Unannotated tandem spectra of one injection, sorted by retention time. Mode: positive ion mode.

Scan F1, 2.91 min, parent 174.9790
117.013 8 | 139.071 11 | 156.974 46 | 174.983 100

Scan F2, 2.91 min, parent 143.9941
84.956 58 | 102.964 56 | 115.968 100 | 120.024 59 | 125.094 69 | 133.137 8

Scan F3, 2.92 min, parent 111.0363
79.017 71 | 81.014 64 | 87.003 100 | 93.020 65 | 100.993 36 | 102.032 48

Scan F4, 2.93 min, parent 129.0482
98.512 27 | 129.051 100

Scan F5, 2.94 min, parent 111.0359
88.024 81 | 90.947 56 | 97.030 100 | 99.010 89 | 101.084 11

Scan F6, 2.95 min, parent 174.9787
115.032 27 | 138.960 37 | 156.968 100

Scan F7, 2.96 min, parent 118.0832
116.003 36 | 118.085 100

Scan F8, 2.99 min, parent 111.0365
74.975 55 | 82.015 68 | 87.005 83 | 88.024 55 | 90.008 100

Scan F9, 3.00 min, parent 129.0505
105.029 86 | 111.079 100 | 127.007 27

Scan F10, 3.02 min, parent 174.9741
90.995 4 | 99.077 16 | 106.066 11 | 128.012 3 | 156.971 12 | 174.973 100

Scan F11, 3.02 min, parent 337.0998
116.988 21 | 175.134 21 | 236.872 10 | 260.046 25 | 272.883 23 | 285.067 14 | 294.717 14 | 302.890 24 | 306.985 19 | 317.858 12 | 318.950 30 | 326.126 5 | 337.098 100

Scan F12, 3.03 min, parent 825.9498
146.999 62 | 203.114 87 | 265.897 58 | 291.946 63 | 300.965 31 | 349.089 13 | 352.903 72 | 355.908 75 | 449.269 70 | 467.923 54 | 469.939 87 | 471.908 75 | 485.358 96 | 516.810 76 | 527.415 17 | 540.902 75 | 561.935 62 | 580.914 53 | 654.810 76 | 669.789 45 | 678.816 52 | 680.727 55 | 693.938 60 | 701.841 54 | 703.275 90 | 720.403 63 | 721.932 100 | 733.051 31 | 765.698 60 | 789.990 71 | 822.019 22

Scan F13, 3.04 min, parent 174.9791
130.033 80 | 138.950 82 | 143.035 100 | 156.971 88

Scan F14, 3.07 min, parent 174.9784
111.116 61 | 115.033 70 | 138.965 69 | 139.972 100 | 143.082 19 | 156.954 99 | 158.961 59 | 170.961 78

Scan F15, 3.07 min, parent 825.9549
222.937 45 | 234.908 86 | 252.919 100 | 263.904 30 | 266.897 51 | 427.933 62 | 469.901 34 | 471.916 51 | 516.307 58 | 518.837 63 | 545.969 34 | 551.581 56 | 581.932 47 | 591.772 34 | 641.039 35 | 658.474 20 | 679.284 88 | 693.934 88 | 698.871 21 | 703.763 50 | 705.133 38 | 708.560 23 | 723.723 41 | 775.597 50 | 796.604 14

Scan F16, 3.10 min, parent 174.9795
95.077 17 | 115.034 25 | 130.037 9 | 138.961 5 | 149.007 15 | 156.963 13 | 164.976 15 | 174.981 100

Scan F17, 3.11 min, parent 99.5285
88.021 100 | 97.992 18

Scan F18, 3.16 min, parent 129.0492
99.002 100 | 101.054 97

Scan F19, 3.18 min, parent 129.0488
92.947 19 | 120.032 21 | 129.051 100

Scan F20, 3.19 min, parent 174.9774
87.045 91 | 115.036 35 | 124.991 78 | 156.959 59 | 156.976 100 | 157.959 56

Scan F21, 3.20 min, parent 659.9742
102.054 88 | 180.095 25 | 312.939 72 | 345.880 81 | 367.038 19 | 373.331 22 | 453.516 19 | 455.953 34 | 483.975 74 | 510.990 90 | 518.859 68 | 547.024 76 | 566.794 54 | 583.098 53 | 600.402 60 | 604.435 100 | 608.801 53 | 615.924 63 | 619.473 63

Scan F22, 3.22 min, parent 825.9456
229.915 41 | 236.960 38 | 245.934 36 | 246.894 55 | 283.031 47 | 297.925 42 | 315.905 32 | 335.897 58 | 449.904 37 | 453.811 33 | 453.955 31 | 461.664 34 | 462.479 33 | 471.913 65 | 535.761 52 | 561.950 75 | 563.927 44 | 581.930 44 | 583.940 41 | 644.010 53 | 659.751 26 | 662.492 68 | 671.779 28 | 677.983 44 | 682.363 43 | 691.451 77 | 693.931 100 | 695.921 35 | 695.967 33 | 701.223 35 | 707.191 49 | 712.262 28 | 737.684 41 | 767.246 27 | 822.063 30 | 824.025 30

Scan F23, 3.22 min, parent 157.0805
124.970 17 | 157.083 100

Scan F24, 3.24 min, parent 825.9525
134.997 100 | 196.962 80 | 245.884 65 | 292.928 76 | 396.838 85 | 469.924 64 | 496.849 68 | 497.092 71 | 545.374 70 | 559.921 40 | 561.925 33 | 581.955 50 | 598.399 78 | 600.810 25 | 605.073 50 | 615.303 94 | 621.898 72 | 643.705 47 | 655.973 37 | 672.982 100 | 673.927 38 | 686.773 48 | 693.944 42 | 694.945 43 | 696.928 36 | 711.969 53 | 712.632 44 | 717.767 92 | 733.877 18 | 739.935 75 | 740.970 50 | 744.673 44 | 752.701 52 | 752.772 71

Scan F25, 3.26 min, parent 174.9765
81.067 70 | 132.034 71 | 148.049 92 | 156.958 100 | 157.971 63

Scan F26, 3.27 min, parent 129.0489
100.080 9 | 129.051 100

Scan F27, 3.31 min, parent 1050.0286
129.051 100 | 131.093 6 | 156.181 5 | 452.458 3 | 468.772 10 | 471.377 13 | 471.418 4 | 657.320 15 | 708.908 9 | 849.821 17 | 866.846 12 | 889.620 12 | 922.003 7 | 943.998 22 | 944.130 13 | 982.639 5 | 1003.809 13 | 1005.956 8 | 1008.849 6 | 1015.625 8

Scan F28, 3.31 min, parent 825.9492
211.987 14 | 254.926 27 | 265.899 74 | 307.911 29 | 319.927 27 | 327.406 14 | 343.951 76 | 358.900 56 | 377.907 18 | 433.934 36 | 438.928 52 | 442.843 64 | 471.880 27 | 473.221 60 | 482.983 39 | 581.930 100 | 586.955 55 | 608.797 35 | 617.326 52 | 619.862 72 | 620.810 62 | 629.896 50 | 636.390 56 | 638.086 21 | 639.802 48 | 664.313 81 | 684.222 57 | 693.974 87 | 694.956 32 | 695.120 60 | 695.929 46 | 696.744 43 | 700.605 28 | 713.466 33 | 730.762 27 | 748.761 48

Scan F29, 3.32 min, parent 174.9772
115.036 31 | 125.002 46 | 136.126 23 | 138.964 64 | 156.975 100

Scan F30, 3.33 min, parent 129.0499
88.658 5 | 102.070 23 | 129.054 100

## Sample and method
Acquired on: maXis
Sample: method: C18 reverse phase, ESI positive, maXis; run type: pooled QC
Study: Shiseido skin samples
Accession: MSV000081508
